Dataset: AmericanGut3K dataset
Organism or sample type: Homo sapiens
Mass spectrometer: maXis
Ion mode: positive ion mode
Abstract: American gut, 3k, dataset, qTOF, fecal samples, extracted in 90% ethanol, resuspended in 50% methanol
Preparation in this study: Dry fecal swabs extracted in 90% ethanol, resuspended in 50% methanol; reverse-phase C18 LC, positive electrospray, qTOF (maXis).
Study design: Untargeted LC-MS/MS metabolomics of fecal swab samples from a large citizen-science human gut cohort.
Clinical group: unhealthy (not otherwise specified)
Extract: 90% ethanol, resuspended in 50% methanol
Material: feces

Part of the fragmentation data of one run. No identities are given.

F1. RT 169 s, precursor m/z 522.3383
m/z (Th)	rel_int
503.306	999
520.332	937
133.085	632
89.059	557
504.311	260
177.111	240
134.090	49
522.337	49
221.137	48
415.259	46
131.074	45
505.316	44
309.185	42
87.043	39

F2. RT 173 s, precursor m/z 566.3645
m/z (Th)	rel_int
564.358	999
547.332	641
89.060	299
133.085	294
548.335	153
177.111	141
566.362	66
221.136	41
549.336	35
87.043	32
265.162	31
131.069	21

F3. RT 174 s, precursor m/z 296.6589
m/z (Th)	rel_int
295.137	999
257.035	899
195.014	832
257.249	832
207.084	766
184.943	733
272.981	733

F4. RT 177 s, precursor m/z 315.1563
m/z (Th)	rel_int
315.157	999
89.059	47
133.085	41
188.103	34
251.076	29
307.171	29
293.146	26
233.067	24
166.089	24
207.053	23
189.042	18
177.114	17
271.130	16
308.169	15

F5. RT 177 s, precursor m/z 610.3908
m/z (Th)	rel_int
608.386	999
591.359	438
89.059	356
133.085	346
592.360	137
177.112	102
610.390	58
221.139	38
134.090	29

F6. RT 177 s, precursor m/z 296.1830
m/z (Th)	rel_int
133.085	999
89.059	728
155.099	210
80.056	197
102.066	194
177.112	193
124.079	174
146.092	158
221.131	86
80.041	55
125.085	52
117.092	47
232.013	47
145.022	45

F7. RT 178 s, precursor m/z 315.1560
m/z (Th)	rel_int
315.156	999
89.058	77
188.102	69
293.142	54
251.082	43
144.077	40
166.095	37
218.099	30
296.182	29
205.052	20
163.029	19
296.683	19
161.066	18
231.055	18

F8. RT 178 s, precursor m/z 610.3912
m/z (Th)	rel_int
608.385	999
591.359	444
133.085	279
89.059	266
592.360	119
177.111	110
610.388	49
265.163	27
221.138	24
87.043	22
131.069	22

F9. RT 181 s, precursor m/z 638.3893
m/z (Th)	rel_int
133.085	999
89.059	943
635.384	906
177.113	557
636.394	503
131.068	198
221.139	156
107.072	143
178.113	137
397.240	134
87.042	121
638.398	112
265.164	80
134.089	76

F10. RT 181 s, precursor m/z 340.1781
m/z (Th)	rel_int
340.178	999
89.058	55
338.171	39
144.078	21
210.116	19
316.172	15
116.060	12
257.055	12
187.001	11
238.886	11
329.698	11
196.085	11
330.188	11
133.089	10

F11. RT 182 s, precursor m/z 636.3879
m/z (Th)	rel_int
133.085	999
89.059	760
177.111	521
636.391	418
265.162	198
221.138	171
131.068	159
397.241	102
175.097	101
591.352	93
353.213	90
283.177	81
134.089	65
441.268	63

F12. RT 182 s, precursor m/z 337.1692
m/z (Th)	rel_int
337.169	999
89.060	192
166.089	146
315.154	123
188.101	112
329.186	109
133.084	82
207.055	74
251.077	71
277.098	61
179.124	56
144.075	51
316.159	48
145.018	45

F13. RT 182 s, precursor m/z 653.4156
m/z (Th)	rel_int
653.416	999
635.388	916
133.085	479
89.059	471
636.390	274
177.112	137
221.136	83
265.165	59
87.043	51
637.391	51
131.071	44
90.063	41
397.238	35
353.219	29

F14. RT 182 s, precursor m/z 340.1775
m/z (Th)	rel_int
340.179	999
167.089	38
276.156	24
329.193	22
85.063	20
144.076	20
234.069	19
89.057	17
198.966	17
264.963	17
284.175	16
316.156	16
251.112	16
305.114	16

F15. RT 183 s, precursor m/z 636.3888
m/z (Th)	rel_int
133.085	999
89.059	762
636.394	641
177.110	491
221.134	302
309.185	172
134.089	97
353.217	97
415.240	95
87.042	92
90.064	88
327.205	87
397.241	84
265.165	71

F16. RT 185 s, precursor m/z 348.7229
m/z (Th)	rel_int
133.084	999
89.058	725
177.112	475
166.092	314
144.077	266
221.135	210
340.214	144
131.073	109
124.079	101
178.116	88
307.059	88
199.095	84
318.199	84
276.153	82

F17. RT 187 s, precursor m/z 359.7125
m/z (Th)	rel_int
89.059	999
166.089	774
133.085	623
188.102	567
351.197	535
144.077	489
177.108	384
221.137	376
351.699	309
210.120	164
254.140	158
232.147	145
193.229	129
175.096	126

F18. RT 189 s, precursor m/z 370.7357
m/z (Th)	rel_int
133.084	999
177.111	759
89.059	648
199.124	418
155.099	152
243.150	152
166.092	127
362.720	102
178.116	98
362.212	98
369.182	98
221.140	91
102.068	89
144.078	84

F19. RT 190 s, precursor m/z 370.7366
m/z (Th)	rel_int
89.060	999
133.084	877
155.097	390
177.110	267
265.160	262
221.137	242
102.069	240
243.146	207
166.088	165
175.095	125
199.123	125
134.088	120
144.077	117
177.040	107

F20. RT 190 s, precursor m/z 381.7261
m/z (Th)	rel_int
89.060	999
177.111	927
373.208	845
133.087	635
188.105	589
144.075	579
232.124	430
210.117	307
221.136	261
166.090	246
261.135	246
346.933	236
240.119	215
251.076	215

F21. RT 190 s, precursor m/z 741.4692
m/z (Th)	rel_int
741.468	999
133.086	899
723.438	735
89.058	448
177.112	331
724.439	212
103.040	122
723.360	105
309.190	97
363.168	97
87.045	95
381.196	95
459.303	90
219.120	88

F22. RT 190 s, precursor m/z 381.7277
m/z (Th)	rel_int
89.058	999
188.103	377
133.083	346
166.090	285
177.111	254
232.136	232
173.080	224
318.708	184
191.086	175
272.992	166
209.036	162
210.117	158
300.020	153
355.148	153

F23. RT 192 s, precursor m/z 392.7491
m/z (Th)	rel_int
133.085	999
89.059	799
177.110	441
188.102	290
155.097	256
124.081	206
144.075	202
384.236	172
221.137	139
232.127	117
239.142	115
199.123	105
87.042	94
175.094	94

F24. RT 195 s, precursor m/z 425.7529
m/z (Th)	rel_int
417.239	999
133.084	744
177.112	613
89.058	586
417.753	431
210.119	343
188.102	338
144.077	246
232.131	246
90.065	209
276.155	161
166.089	145
406.251	145
134.089	139

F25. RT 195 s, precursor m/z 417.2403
m/z (Th)	rel_int
89.059	999
133.085	737
177.112	323
166.090	280
144.074	277
210.115	238
221.139	188
155.102	151
188.095	135
232.128	125
80.055	95
406.747	78
102.067	75
199.129	67

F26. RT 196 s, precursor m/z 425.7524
m/z (Th)	rel_int
133.084	999
417.243	770
89.059	581
166.090	394
144.078	346
406.246	298
414.765	270
406.747	239
417.735	229
221.134	209
117.089	207
188.101	198
232.131	187
254.139	181

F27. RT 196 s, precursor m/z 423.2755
m/z (Th)	rel_int
89.059	999
177.109	884
133.085	778
415.260	768
265.161	643
406.245	596
375.195	586
166.088	557
221.139	461
421.232	451
421.720	451
103.036	442
188.108	413
417.733	384

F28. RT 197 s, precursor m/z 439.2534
m/z (Th)	rel_int
133.085	999
89.060	974
177.111	595
166.091	389
144.074	387
210.118	327
221.137	249
124.080	196
199.129	144
188.104	143
439.247	99
87.047	97
102.067	97
131.068	97

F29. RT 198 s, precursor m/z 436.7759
m/z (Th)	rel_int
89.059	999
133.085	772
177.113	583
435.224	486
144.077	413
210.114	355
199.122	316
221.137	214
166.096	203
90.060	186
188.099	172
265.161	166
243.150	158
155.095	155

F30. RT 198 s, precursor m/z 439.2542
m/z (Th)	rel_int
89.059	999
133.085	755
177.110	487
221.137	245
188.101	236
144.075	226
210.115	190
166.087	178
199.127	167
439.252	133
178.116	105
265.168	90
131.070	83
80.056	79

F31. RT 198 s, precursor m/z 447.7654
m/z (Th)	rel_int
89.059	999
439.254	820
210.117	471
439.755	461
133.084	448
254.146	302
436.770	276
177.110	262
199.125	232
166.087	226
298.167	226
440.252	209
261.138	173
175.095	166

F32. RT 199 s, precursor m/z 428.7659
m/z (Th)	rel_int
133.086	999
89.058	842
168.106	301
221.137	243
199.123	223
186.118	220
124.081	215
177.112	207
155.099	200
146.094	149
134.085	111
193.045	104
80.057	86
409.184	81

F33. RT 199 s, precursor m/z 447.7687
m/z (Th)	rel_int
133.084	999
89.059	698
188.103	381
232.128	340
177.112	314
439.248	276
221.136	265
144.078	198
428.269	175
439.750	173
80.054	155
134.086	144
436.780	142
183.078	124

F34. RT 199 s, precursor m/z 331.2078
m/z (Th)	rel_int
331.206	999
329.194	347
165.972	77
231.088	65
194.036	63
327.179	54
245.068	47
307.053	40
121.015	38
262.932	38
315.231	34
154.015	29

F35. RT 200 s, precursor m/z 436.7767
m/z (Th)	rel_int
177.112	999
89.059	815
133.087	385
210.115	213
111.076	156
428.732	153
168.108	150
199.119	150
87.041	111
124.081	89
346.078	86
166.088	83
388.899	80
121.084	73

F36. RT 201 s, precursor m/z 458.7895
m/z (Th)	rel_int
89.059	999
177.109	584
133.082	376
166.089	307
199.121	290
188.101	268
144.077	223
221.143	201
102.066	152
134.090	142
90.064	137
243.147	137
178.111	120
451.287	118

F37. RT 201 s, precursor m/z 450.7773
m/z (Th)	rel_int
89.058	999
102.067	478
133.085	467
177.113	457
87.044	332
155.102	332
199.124	210
131.069	184
265.163	169
124.078	127
221.137	125
262.877	93
305.069	83
361.076	83

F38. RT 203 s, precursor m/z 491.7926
m/z (Th)	rel_int
89.060	999
483.279	816
133.084	558
254.145	558
177.112	346
483.785	342
166.092	328
221.138	301
188.102	240
276.162	218
232.129	206
210.118	202
144.074	199
480.802	195

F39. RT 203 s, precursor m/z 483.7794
m/z (Th)	rel_int
89.059	999
133.084	891
177.112	616
188.101	598
221.139	595
144.079	404
210.118	362
232.128	302
166.091	293
134.087	284
199.123	227
90.062	191
195.119	159
243.158	132

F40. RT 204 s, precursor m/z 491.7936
m/z (Th)	rel_int
133.084	999
89.059	661
483.282	506
210.115	399
491.789	365
188.101	329
483.788	302
177.114	266
232.125	237
484.281	227
134.089	136
472.291	132
166.087	126
484.249	124

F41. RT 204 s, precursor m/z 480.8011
m/z (Th)	rel_int
133.086	999
89.059	896
177.110	824
479.247	415
221.136	239
243.150	228
166.089	203
265.165	189
254.143	186
199.127	167
384.749	136
283.176	128
331.208	125
178.115	114

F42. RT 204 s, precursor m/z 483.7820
m/z (Th)	rel_int
133.086	999
89.061	521
188.102	299
177.108	210
221.134	177
166.088	128
199.119	126
102.068	122
117.087	116
134.087	116
232.129	103
437.232	97
265.165	95
317.713	84

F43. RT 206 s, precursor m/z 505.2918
m/z (Th)	rel_int
89.060	999
133.084	573
188.103	292
232.128	292
166.091	281
210.114	275
481.260	258
177.113	201
199.122	187
221.140	187
233.132	136
303.153	136
187.099	116
175.101	114

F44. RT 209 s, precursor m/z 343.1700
m/z (Th)	rel_int
343.170	999
341.261	115
337.925	112
237.110	89
146.094	80
140.999	74
283.155	74
233.081	71
95.085	65
314.100	65
279.063	62
179.109	59
331.216	59
109.102	56

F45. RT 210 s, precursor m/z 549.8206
m/z (Th)	rel_int
133.085	999
89.057	821
177.112	698
188.100	430
221.136	393
166.091	326
210.116	280
80.051	277
144.076	267
164.102	215
276.155	203
134.090	191
547.410	172
199.124	163

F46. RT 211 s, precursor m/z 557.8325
m/z (Th)	rel_int
133.086	999
89.058	887
549.317	724
557.829	724
232.131	377
188.106	335
276.152	280
546.842	275
254.144	249
298.165	228
555.852	195
555.349	190
221.133	185
547.336	178

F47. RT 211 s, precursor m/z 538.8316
m/z (Th)	rel_int
89.060	999
133.085	899
177.109	756
221.139	443
243.156	237
199.123	225
124.081	188
265.160	182
102.067	149
82.087	128
178.116	112
479.986	112
241.141	109
380.436	103

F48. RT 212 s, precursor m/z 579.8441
m/z (Th)	rel_int
579.849	999
571.333	740
133.086	598
177.112	418
577.377	382
254.141	325
232.129	309
568.853	272
571.830	259
89.057	256
221.137	166
320.183	166
368.669	159
276.159	136

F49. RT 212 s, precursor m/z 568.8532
m/z (Th)	rel_int
89.059	999
567.302	776
221.134	483
133.084	474
177.109	358
243.148	288
265.159	231
568.851	220
199.127	206
102.066	161
166.088	152
188.101	150
210.119	141
219.123	121

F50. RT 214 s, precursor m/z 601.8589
m/z (Th)	rel_int
601.854	999
133.085	838
177.113	651
593.350	501
89.061	318
593.854	244
599.380	240
591.373	198
591.864	189
221.137	183
594.334	154
582.867	150
590.870	148
232.131	146

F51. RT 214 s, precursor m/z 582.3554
m/z (Th)	rel_int
89.059	999
177.111	999
133.085	801
221.135	569
243.152	469
124.080	324
102.067	253
265.161	245
199.125	161
80.054	129
168.104	103
415.256	103
155.099	95
90.063	92

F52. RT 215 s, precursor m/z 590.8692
m/z (Th)	rel_int
133.085	999
89.058	463
589.315	455
177.111	346
221.137	179
134.088	139
588.333	135
243.159	129
117.089	125
254.137	125
232.132	123
87.042	117
144.075	115
266.166	115

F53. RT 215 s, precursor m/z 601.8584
m/z (Th)	rel_int
593.347	999
601.849	910
89.058	881
133.087	810
221.136	562
177.112	461
276.161	361
593.852	302
589.368	272
124.079	266
542.637	254
599.875	248
591.373	236
159.098	219

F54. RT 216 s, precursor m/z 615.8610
m/z (Th)	rel_int
133.086	999
89.058	931
177.109	573
245.933	351
612.879	273
166.091	266
248.916	256
131.071	215
243.153	211
146.093	208
134.085	205
254.141	205
267.934	201
393.980	201

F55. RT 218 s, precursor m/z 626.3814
m/z (Th)	rel_int
623.032	999
624.034	320
133.085	104
177.114	79
622.025	69
89.059	60
221.142	59
541.013	51
624.875	38
243.154	38
623.866	36
476.995	34
289.942	32
265.166	31

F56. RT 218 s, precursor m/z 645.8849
m/z (Th)	rel_int
645.886	999
644.009	581
133.086	575
634.891	296
177.112	260
637.371	250
221.140	212
644.324	199
166.089	186
265.164	183
643.399	161
144.076	138
395.242	135
643.905	135

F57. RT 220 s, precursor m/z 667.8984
m/z (Th)	rel_int
667.898	999
89.059	698
133.084	632
665.931	596
656.909	559
665.425	403
188.103	330
144.079	283
221.138	229
87.045	211
276.146	200
657.408	200
177.105	196
232.132	182

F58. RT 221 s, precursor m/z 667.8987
m/z (Th)	rel_int
667.899	999
133.089	779
659.387	733
177.109	676
665.917	566
89.060	549
665.410	508
659.886	473
657.408	416
102.067	387
232.132	387
210.114	318
276.153	306
221.145	277

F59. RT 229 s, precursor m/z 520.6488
m/z (Th)	rel_int
89.060	999
133.084	900
155.100	336
124.079	282
102.066	234
146.092	199
80.055	183
177.114	183
166.091	144
245.146	144
221.138	128
381.183	128
142.092	122
282.951	115

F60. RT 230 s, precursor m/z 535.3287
m/z (Th)	rel_int
133.086	999
177.111	565
89.059	472
155.097	370
102.068	342
221.134	229
146.093	173
80.057	167
533.253	149
168.113	143
131.072	141
134.088	113
232.131	105
532.621	105

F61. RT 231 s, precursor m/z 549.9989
m/z (Th)	rel_int
133.085	999
89.060	868
199.127	301
177.115	297
87.041	202
221.127	173
146.094	158
188.103	156
547.276	156
243.149	143
155.099	141
144.077	139
124.079	136
265.166	136

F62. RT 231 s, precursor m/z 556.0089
m/z (Th)	rel_int
133.085	999
177.110	525
89.059	389
215.128	276
134.088	239
481.279	184
548.354	181
221.136	150
191.092	140
199.122	140
342.710	136
166.066	133
175.095	133
207.781	123

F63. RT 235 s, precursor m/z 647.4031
m/z (Th)	rel_int
215.126	999
133.083	338
241.150	299
647.408	290
303.180	260
644.010	204
259.156	162
611.355	159
630.381	142
216.132	131
609.039	126
629.358	103
347.207	100
217.136	98

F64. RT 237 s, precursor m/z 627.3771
m/z (Th)	rel_int
624.040	999
625.033	443
89.059	223
215.127	182
542.010	160
165.061	157
415.975	148
177.112	141
285.853	141
221.139	113
102.066	110
327.214	110
279.122	107
125.995	104

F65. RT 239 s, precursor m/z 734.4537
m/z (Th)	rel_int
734.461	999
215.125	392
303.188	125
133.091	113
259.153	109
177.110	95
433.283	95
217.133	82
107.071	79
304.148	79
418.253	79
235.291	75
203.111	72
471.020	72

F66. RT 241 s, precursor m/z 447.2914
m/z (Th)	rel_int
427.144	999
378.125	749
183.109	678
98.975	642
359.843	624
99.075	589
137.095	589
232.907	553
362.834	535
444.485	500
121.088	464
437.148	464
341.195	446
436.735	446

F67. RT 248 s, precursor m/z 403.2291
m/z (Th)	rel_int
403.226	999
232.867	86
351.240	86
140.999	70
213.147	70
239.123	70
335.991	65
362.154	65
401.213	65
378.014	62
382.016	62
144.108	60
291.099	60
212.921	55

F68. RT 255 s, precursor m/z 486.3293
m/z (Th)	rel_int
143.107	999
486.322	330
469.290	157
177.122	123
295.204	114
430.166	108
147.044	86
319.058	86
283.179	83
189.993	77
412.897	74
464.032	74
440.986	71
465.998	71

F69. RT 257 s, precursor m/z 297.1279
m/z (Th)	rel_int
297.131	999
295.148	156
215.136	122
275.256	103
273.083	101
95.080	89
228.077	72
236.931	72
99.078	70
277.159	70
117.054	59
123.115	55
211.023	53
208.885	51

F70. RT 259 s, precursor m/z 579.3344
m/z (Th)	rel_int
579.332	999
504.185	105
110.074	82
266.108	79
302.155	77
557.837	75
178.120	72
89.059	70
353.110	68
161.007	61
463.254	61
337.211	58
403.020	58
559.057	58

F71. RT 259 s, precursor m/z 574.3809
m/z (Th)	rel_int
143.104	999
574.387	564
557.351	142
236.145	126
271.011	115
145.113	93
190.127	93
553.028	88
338.019	85
511.159	82
453.322	79
571.056	79
97.064	77
211.033	77

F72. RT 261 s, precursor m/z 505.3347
m/z (Th)	rel_int
505.331	999
474.579	103
475.490	90
294.948	79
447.693	74
221.786	70
161.997	63
456.162	61
175.034	59
189.131	56
273.144	54
361.157	54
502.248	52
159.001	50

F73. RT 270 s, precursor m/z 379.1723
m/z (Th)	rel_int
379.168	999
325.312	110
319.158	108
337.176	76
80.059	69
151.018	69
321.160	62
206.035	60
299.087	60
150.968	57
357.032	57
227.200	55
119.082	53
159.114	50

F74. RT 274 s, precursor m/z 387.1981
m/z (Th)	rel_int
387.199	999
359.879	117
219.085	114
265.212	101
343.972	94
377.017	94
111.082	87
283.148	87
231.084	84
197.095	80
211.068	80
274.119	77
328.993	70
367.002	70

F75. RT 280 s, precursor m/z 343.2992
m/z (Th)	rel_int
240.233	999
274.203	118
343.298	118
206.992	108
281.066	108
241.236	102
327.208	102
341.142	98
341.189	98
254.011	88
164.930	75
174.967	69
232.971	65
135.115	52

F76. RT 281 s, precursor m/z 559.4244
m/z (Th)	rel_int
117.089	999
541.389	782
175.136	747
233.171	399
542.381	237
559.429	227
133.086	212
129.054	177
177.063	177
508.131	161
542.415	156
276.155	151
261.053	146
194.943	131

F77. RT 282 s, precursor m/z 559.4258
m/z (Th)	rel_int
175.131	999
541.399	827
542.399	344
117.089	304
514.342	278
178.092	271
233.169	271
243.200	265
287.108	231
313.110	231
309.236	225
539.928	225
337.221	218
115.075	205

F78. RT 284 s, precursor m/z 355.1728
m/z (Th)	rel_int
175.149	999
185.102	738
158.086	673
332.287	652
185.025	630
337.196	586
179.017	564
205.008	564
157.031	543
236.926	521
253.961	478
197.025	456
97.061	434
175.110	434

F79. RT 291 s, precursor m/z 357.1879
m/z (Th)	rel_int
357.188	999
240.229	135
355.247	101
187.052	91
241.243	64
183.951	62
337.204	50
325.130	46
353.129	45
237.089	43
209.123	41
299.187	41
307.127	41
355.181	39

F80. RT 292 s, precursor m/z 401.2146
m/z (Th)	rel_int
401.217	999
133.971	102
307.993	41
269.121	39
231.833	37
246.924	37
178.017	36
315.986	36
398.186	35
290.004	34
379.001	34
187.968	32
221.150	32
330.988	31

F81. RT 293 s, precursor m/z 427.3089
m/z (Th)	rel_int
171.137	999
409.279	126
172.140	83
410.287	39
427.303	34
177.115	26

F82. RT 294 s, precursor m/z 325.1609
m/z (Th)	rel_int
325.158	999
323.176	181
123.115	115
98.983	107
213.082	83
265.138	83
81.066	77
309.967	70
115.110	67
87.043	60
203.139	50
206.873	48
207.101	48
256.984	48

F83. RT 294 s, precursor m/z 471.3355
m/z (Th)	rel_int
171.137	999
453.306	176
172.140	150
133.084	43
454.311	41
89.058	36
471.336	30
303.212	23

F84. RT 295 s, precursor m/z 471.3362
m/z (Th)	rel_int
171.137	999
453.307	215
172.140	115
471.337	44
454.310	38
133.087	38
177.112	28

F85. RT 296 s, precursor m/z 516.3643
m/z (Th)	rel_int
171.137	999
514.355	189
497.330	179
172.140	122
133.084	74
498.332	47
177.109	21

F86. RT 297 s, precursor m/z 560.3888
m/z (Th)	rel_int
171.137	999
558.385	426
541.358	185
172.140	136
89.059	64
542.365	61
133.085	58
560.391	37
177.111	24
419.226	21

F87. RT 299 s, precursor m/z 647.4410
m/z (Th)	rel_int
171.137	999
647.434	196
629.412	124
89.060	90
172.141	74
133.086	67
177.113	39
630.420	37
507.276	27

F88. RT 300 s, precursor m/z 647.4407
m/z (Th)	rel_int
171.137	999
647.440	243
172.140	194
629.411	138
133.085	103
89.059	96
630.419	83
507.279	28
177.114	24
131.072	20

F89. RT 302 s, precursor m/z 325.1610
m/z (Th)	rel_int
325.165	999
323.168	173
123.119	118
291.190	96
308.234	91
265.136	85
191.038	72
83.010	69
97.063	63
124.845	61
295.012	61
121.066	58
223.159	58
244.898	58

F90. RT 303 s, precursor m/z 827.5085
m/z (Th)	rel_int
827.499	999
171.135	133
301.158	62
447.233	62
595.308	56
685.407	56
796.334	55
174.146	50
172.147	47
429.236	47
407.772	46
750.443	44
145.045	43
301.998	41

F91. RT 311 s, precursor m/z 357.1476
m/z (Th)	rel_int
357.144	999
332.194	108
333.187	108
355.248	108
106.072	89
226.095	75
122.067	72
231.077	66
199.145	64
85.098	61
105.030	61
144.055	61
287.107	58
278.007	55
